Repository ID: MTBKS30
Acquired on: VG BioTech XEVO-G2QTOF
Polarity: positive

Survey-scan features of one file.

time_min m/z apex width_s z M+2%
3.40 371.203 1.7e2 11 - -
3.40 134.038 1.2e2 7 - -
3.41 392.047 4.1e2 5 - -
3.41 470.651 3.7e2 7 - -
3.41 762.092 3.5e2 8 - -
3.41 1116.229 3.1e2 5 - -
3.41 111.042 2.9e2 8 - -
3.41 707.160 2.6e2 8 - -
3.41 710.189 2.3e2 6 - -
3.41 270.004 1.6e2 14 - -
3.41 478.140 1.4e2 10 - -
3.43 469.142 1.9e2 14 - -
3.43 147.932 1.7e2 4 - -
3.43 425.072 1.6e2 7 - -
3.46 140.106 4.6e2 5 - -
3.46 165.126 4.1e2 6 - -
3.46 123.080 3.9e2 5 - -
3.46 369.188 3.8e2 5 - -
3.46 430.235 3.6e2 5 - -
3.46 95.085 3.1e2 4 - -
3.46 119.085 3.0e2 5 - -
3.50 535.150 4.8e2 7 - -
3.50 165.054 3.1e2 6 - -
3.50 295.101 2.9e2 9 - -
3.50 148.053 2.6e2 9 - -
3.50 137.096 1.8e2 9 - -
3.52 596.184 1.7e2 8 - -
3.52 426.157 1.4e2 9 - -
3.52 484.212 1.2e2 9 - -
3.52 338.097 1.2e2 12 - -
3.53 451.123 4.1e2 3 - -
3.53 371.144 3.1e2 9 - -
3.53 199.133 1.8e2 3 - -
3.53 459.705 1.8e2 3 - -
3.53 449.045 1.2e2 4 - -
3.55 130.006 2.2e2 8 - -
3.55 227.128 2.0e2 3 - -
3.55 481.092 1.6e2 3 - -
3.56 202.085 2.0e2 4 - -
3.56 183.103 1.5e2 8 - -
3.56 89.508 1.2e2 5 - -
3.57 375.146 4.3e2 4 - -
3.57 207.064 3.7e2 5 - -
3.57 465.107 3.6e2 3 - -
3.57 137.059 3.0e2 3 - -
3.57 628.157 1.8e2 4 - -
3.57 147.929 1.4e2 6 - -
3.57 153.127 1.4e2 10 - -
3.58 158.004 4.3e2 8 - -
3.58 110.019 3.9e2 13 - -
3.58 465.098 2.6e2 3 - -
3.58 102.011 1.5e2 7 - -
3.58 130.968 2.3e2 3 - -
3.58 872.223 1.2e2 5 - -
3.59 803.207 3.9e2 4 - -
3.59 182.984 2.8e2 5 - -
3.59 183.138 1.7e2 6 - -
3.59 368.175 1.6e2 5 - -
3.59 171.992 1.4e2 17 - -
3.59 151.074 1.3e2 3 - -
3.59 665.245 3.6e2 3 - -
3.59 141.957 2.2e2 7 - -
3.59 319.119 1.4e2 3 - -
3.62 401.156 3.7e2 4 - -
3.62 224.165 3.2e2 6 - -
3.62 130.965 2.7e2 21 - -
3.62 265.107 2.6e2 5 - -
3.62 627.151 2.2e2 4 - -
3.62 133.101 2.2e2 16 - -
3.62 197.115 1.8e2 5 - -
3.62 409.126 1.8e2 3 - -
3.62 665.232 1.6e2 6 - -
3.62 476.314 1.5e2 3 - -
3.62 627.174 1.5e2 3 - -
3.62 184.988 1.4e2 8 - -
3.62 356.119 1.2e2 5 - -
3.63 169.976 2.0e2 4 - -
3.64 236.180 2.1e2 4 - -
3.64 409.119 1.9e2 6 - -
3.64 427.171 1.8e2 4 - -
3.64 175.149 1.7e2 4 - -
3.64 477.604 1.3e2 4 - -
3.64 111.018 2.8e2 10 - -
3.64 241.147 1.5e2 6 - -
3.65 853.298 1.6e2 3 - -
3.65 534.194 1.2e2 4 - -
3.66 356.109 2.1e2 3 - -
3.66 128.949 1.8e2 9 - -
3.67 147.046 2.6e2 5 - -
3.67 169.978 1.7e2 4 - -
3.67 102.013 1.5e2 3 - -
3.67 353.091 1.8e2 4 - -
3.67 493.584 1.7e2 4 - -
3.67 709.226 1.3e2 4 - -
3.68 852.292 1.9e2 5 - -
3.68 666.213 1.6e2 5 - -
3.69 434.201 2.8e2 3 - -
3.69 387.198 2.7e2 7 - -
3.69 393.083 1.6e2 6 - -
3.69 497.081 1.3e2 5 - -
3.70 606.280 1.2e2 4 - -
3.72 449.100 1.5e2 8 - -
3.72 208.141 1.4e2 3 - -
3.73 549.171 3.9e2 10 - -
3.73 199.131 1.8e2 5 - -
3.73 374.072 1.3e2 6 - -
3.73 233.115 1.2e2 8 - -
3.76 920.267 3.0e2 5 - -
3.76 425.159 2.6e2 6 - -
3.76 169.975 2.0e2 6 - -
3.76 518.136 1.6e2 8 - -
3.77 365.133 4.1e2 5 - -
3.77 417.147 1.9e2 8 - -
3.79 549.163 2.4e2 8 1 -
3.79 384.172 2.0e2 4 - -
3.81 438.026 1.7e2 5 - -
3.81 209.081 1.4e2 10 - -
3.81 179.105 1.2e2 7 - -
3.82 611.154 2.6e2 4 - -
3.83 143.040 1.3e2 12 - -
3.84 325.068 4.4e2 9 - -
3.84 283.059 3.9e2 9 - -
3.84 609.159 2.2e2 5 - -
3.84 135.119 1.7e2 12 - -
3.84 141.959 1.3e2 6 - -
3.85 137.097 4.5e2 5 - -
3.85 189.127 4.4e2 13 - -
3.85 387.210 2.3e2 8 - -
3.85 355.113 2.1e2 9 - -
3.85 161.130 2.0e2 4 - -
3.85 623.260 1.9e2 6 - -
3.85 426.164 1.7e2 6 - -
3.87 226.156 4.6e2 8 - -
3.87 425.168 2.5e2 7 - -
3.87 857.346 2.2e2 6 - -
3.87 164.043 2.1e2 6 - -
3.87 625.274 1.3e2 10 - -
3.87 518.149 1.2e2 9 - -
3.90 432.260 3.6e2 4 - -
3.90 123.078 3.2e2 5 - -
3.91 157.999 3.3e2 7 - -
3.91 186.957 3.0e2 10 - -
3.91 588.259 2.4e2 6 - -
3.91 429.170 1.4e2 7 - -
3.93 624.279 3.4e2 6 - -
3.93 633.216 2.7e2 11 - -
3.93 628.189 2.6e2 5 - -
3.93 563.164 2.3e2 4 - -
3.93 632.201 1.4e2 6 - -
3.93 182.986 1.3e2 11 - -
3.94 581.167 2.9e2 5 - -
3.94 293.098 2.7e2 7 - -
3.94 624.296 2.2e2 4 - -
3.94 933.279 1.9e2 4 - -
3.94 483.200 1.7e2 6 - -
3.94 534.254 1.4e2 8 - -
3.94 417.163 1.3e2 12 - -
3.94 353.077 1.2e2 8 - -
3.94 199.987 1.2e2 6 - -
3.95 314.144 3.2e2 4 - -
3.95 128.947 1.5e2 3 - -
3.95 183.101 1.5e2 9 - -
3.95 628.162 1.3e2 6 - -
3.95 107.069 1.2e2 3 - -
3.96 130.967 3.8e2 5 - -
3.96 533.262 3.6e2 2 - -
3.96 371.199 3.2e2 7 - -
3.96 342.213 2.2e2 4 - -
3.96 975.249 2.1e2 2 - -
3.96 486.231 1.9e2 3 - -
3.97 133.099 4.5e2 3 - -
3.97 207.143 2.5e2 3 - -
3.97 947.256 2.0e2 6 - -
3.97 974.231 1.8e2 5 - -
3.97 613.194 1.5e2 3 - -
3.97 199.132 2.8e2 2 - -
3.97 130.007 2.6e2 17 - -
3.97 193.123 2.2e2 3 - -
3.97 217.123 2.0e2 2 - -
3.98 289.165 3.0e2 3 - -
3.98 181.123 1.8e2 8 - -
3.98 419.152 1.6e2 3 - -
3.98 133.106 1.5e2 3 - -
3.98 839.297 1.4e2 6 - -
3.99 355.099 4.5e2 5 - -
3.99 235.133 3.4e2 3 - -
3.99 947.289 2.9e2 6 1 16
3.99 434.107 2.1e2 5 - -
3.99 712.289 1.4e2 2 - -
3.99 533.141 1.3e2 5 - -
4.00 207.136 3.6e2 6 - -
4.00 227.125 2.3e2 5 - -
4.00 629.160 2.2e2 1 - -
4.00 183.097 1.9e2 3 - -
4.00 182.083 1.4e2 4 - -
4.00 855.330 1.3e2 3 - -
4.00 933.238 1.2e2 6 - -
4.00 130.965 2.8e2 12 - -
4.00 128.950 2.6e2 4 - -
4.00 648.199 2.6e2 3 - -
